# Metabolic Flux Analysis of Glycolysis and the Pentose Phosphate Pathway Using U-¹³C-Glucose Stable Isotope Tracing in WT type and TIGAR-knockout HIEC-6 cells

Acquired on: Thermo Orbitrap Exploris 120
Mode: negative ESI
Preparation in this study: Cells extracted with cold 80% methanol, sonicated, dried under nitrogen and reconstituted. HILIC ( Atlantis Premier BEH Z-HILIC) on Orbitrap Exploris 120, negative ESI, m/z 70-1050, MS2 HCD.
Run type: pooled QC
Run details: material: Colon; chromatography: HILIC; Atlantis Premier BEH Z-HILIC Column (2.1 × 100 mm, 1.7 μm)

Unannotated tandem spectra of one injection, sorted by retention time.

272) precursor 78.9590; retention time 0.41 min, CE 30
m/e  norm. int. (%)
64.0068  60
77.0145  23
78.9592  100

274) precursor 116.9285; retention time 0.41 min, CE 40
m/e  norm. int. (%)
66.0099  5
90.0097  17
100.9260  100

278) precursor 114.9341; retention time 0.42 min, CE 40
m/e  norm. int. (%)
71.0504  1
84.9387  3
86.9546  2
97.9314  22
99.9258  6
114.9342  100

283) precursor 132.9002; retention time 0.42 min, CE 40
m/e  norm. int. (%)
66.0101  3
97.9313  4
132.9002  100

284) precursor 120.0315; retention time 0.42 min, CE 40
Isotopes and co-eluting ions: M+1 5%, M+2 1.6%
m/e  norm. int. (%)
80.0543  37
92.0271  48
93.0208  82
93.0346  97
94.0174  48
94.0243  100

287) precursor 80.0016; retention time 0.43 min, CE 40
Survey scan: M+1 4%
m/e  norm. int. (%)
57.1849  3
71.2365  3
80.0016  100

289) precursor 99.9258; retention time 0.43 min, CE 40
m/e  norm. int. (%)
54.6382  3
61.3471  3
65.1535  2
80.3736  3
86.3171  3
99.9259  100

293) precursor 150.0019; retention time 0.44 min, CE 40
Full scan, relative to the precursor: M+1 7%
m/e  norm. int. (%)
128.8252  7
133.0158  27
150.0019  100

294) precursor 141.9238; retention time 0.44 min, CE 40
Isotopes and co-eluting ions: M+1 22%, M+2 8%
m/e  norm. int. (%)
59.0139  18
60.0172  19
99.9258  44
141.9239  100

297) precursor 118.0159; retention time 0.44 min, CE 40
m/e  norm. int. (%)
90.0097  16
100.9259  100
118.0158  46

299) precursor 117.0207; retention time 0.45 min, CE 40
m/e  norm. int. (%)
99.9258  100
117.0206  13

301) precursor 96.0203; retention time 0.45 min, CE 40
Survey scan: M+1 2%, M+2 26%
m/e  norm. int. (%)
66.0381  9
70.9555  9
96.0203  100

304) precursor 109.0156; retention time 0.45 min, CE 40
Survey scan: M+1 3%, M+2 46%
m/e  norm. int. (%)
62.9941  5
66.0098  9
109.0157  100

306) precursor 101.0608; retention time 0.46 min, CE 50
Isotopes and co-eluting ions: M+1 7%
m/e  norm. int. (%)
100.9259  12
100.9340  16
100.9460  16
101.0610  100

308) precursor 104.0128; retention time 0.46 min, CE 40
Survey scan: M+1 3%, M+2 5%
m/e  norm. int. (%)
62.5897  6
65.8266  5
70.6110  6
104.0126  100

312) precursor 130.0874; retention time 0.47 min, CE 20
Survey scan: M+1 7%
m/e  norm. int. (%)
56.4000  3
75.6145  3
83.6181  3
87.3011  3
110.5641  3
130.0875  100

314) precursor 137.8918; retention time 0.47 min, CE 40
m/e  norm. int. (%)
99.9634  3
100.9259  6
108.0218  13
108.0851  3
137.8918  100

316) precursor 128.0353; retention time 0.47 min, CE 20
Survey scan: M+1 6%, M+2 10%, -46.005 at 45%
m/e  norm. int. (%)
127.8977  8
128.0354  100

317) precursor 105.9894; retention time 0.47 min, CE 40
m/e  norm. int. (%)
59.9966  100
74.0475  19
79.0179  26
105.9901  27

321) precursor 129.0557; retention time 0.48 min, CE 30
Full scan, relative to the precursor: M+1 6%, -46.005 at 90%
m/e  norm. int. (%)
74.6725  11
79.6365  13
95.3019  12
129.0558  100

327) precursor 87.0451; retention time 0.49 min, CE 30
m/e  norm. int. (%)
50.6257  11
87.0453  100

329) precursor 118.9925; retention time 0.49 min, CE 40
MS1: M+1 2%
m/e  norm. int. (%)
56.9252  3
60.9752  3
66.0097  38
76.9700  42
92.0129  7
93.0211  6
94.9806  12
99.9261  4
101.0067  6
101.9238  47
118.9927  100

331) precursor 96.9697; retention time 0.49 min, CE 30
m/e  norm. int. (%)
60.0852  23
78.9591  100
89.8625  24
96.9697  57

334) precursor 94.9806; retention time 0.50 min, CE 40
m/e  norm. int. (%)
58.0741  8
76.9700  100
94.9807  75

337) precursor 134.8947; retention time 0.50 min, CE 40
m/e  norm. int. (%)
66.0098  2
93.0208  1
99.9259  4
108.0316  1
134.8948  100

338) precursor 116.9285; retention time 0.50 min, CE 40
m/e  norm. int. (%)
66.0098  6
90.0097  17
100.9260  100

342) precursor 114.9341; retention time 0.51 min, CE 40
m/e  norm. int. (%)
66.9857  1
84.9387  3
97.9315  23
99.9260  7
114.9343  100

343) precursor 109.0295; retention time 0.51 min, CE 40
m/e  norm. int. (%)
66.0101  15
103.8561  8
109.0296  100

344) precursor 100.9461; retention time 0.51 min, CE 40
m/e  norm. int. (%)
59.0141  5
100.9461  100

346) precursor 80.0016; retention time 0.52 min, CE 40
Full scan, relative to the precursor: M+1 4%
m/e  norm. int. (%)
67.7576  15
80.0016  100

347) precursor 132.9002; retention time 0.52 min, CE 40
m/e  norm. int. (%)
66.0099  2
97.9313  4
99.8626  2
108.1372  2
132.9002  100

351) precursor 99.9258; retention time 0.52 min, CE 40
m/e  norm. int. (%)
52.3240  3
55.2112  4
56.4411  3
88.1481  3
91.2102  3
97.2262  3
99.9258  100

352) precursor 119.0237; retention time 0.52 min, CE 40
m/e  norm. int. (%)
60.9753  13
66.0099  72
76.9701  100
92.0131  16
93.0208  22
94.9811  30
99.9264  11
101.0067  19
101.9239  83

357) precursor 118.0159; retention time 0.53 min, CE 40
m/e  norm. int. (%)
66.0100  4
90.0097  21
100.9260  100
118.0160  57

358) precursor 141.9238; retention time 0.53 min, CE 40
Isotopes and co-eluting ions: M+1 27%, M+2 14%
m/e  norm. int. (%)
59.0139  20
60.0173  21
99.9258  38
141.9238  100

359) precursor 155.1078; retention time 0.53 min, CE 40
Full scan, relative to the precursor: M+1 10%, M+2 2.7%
m/e  norm. int. (%)
76.8899  3
155.1079  100

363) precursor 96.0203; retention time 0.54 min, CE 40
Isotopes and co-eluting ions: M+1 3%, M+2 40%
m/e  norm. int. (%)
59.6665  3
96.0204  100

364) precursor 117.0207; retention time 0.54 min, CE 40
m/e  norm. int. (%)
99.9258  100
117.0208  14

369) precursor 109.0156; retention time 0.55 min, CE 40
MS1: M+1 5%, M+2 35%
m/e  norm. int. (%)
66.0101  8
109.0156  100

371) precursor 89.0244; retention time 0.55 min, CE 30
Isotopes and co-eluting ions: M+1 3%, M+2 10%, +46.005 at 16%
m/e  norm. int. (%)
54.6409  5
67.1636  5
77.3284  6
89.0245  100
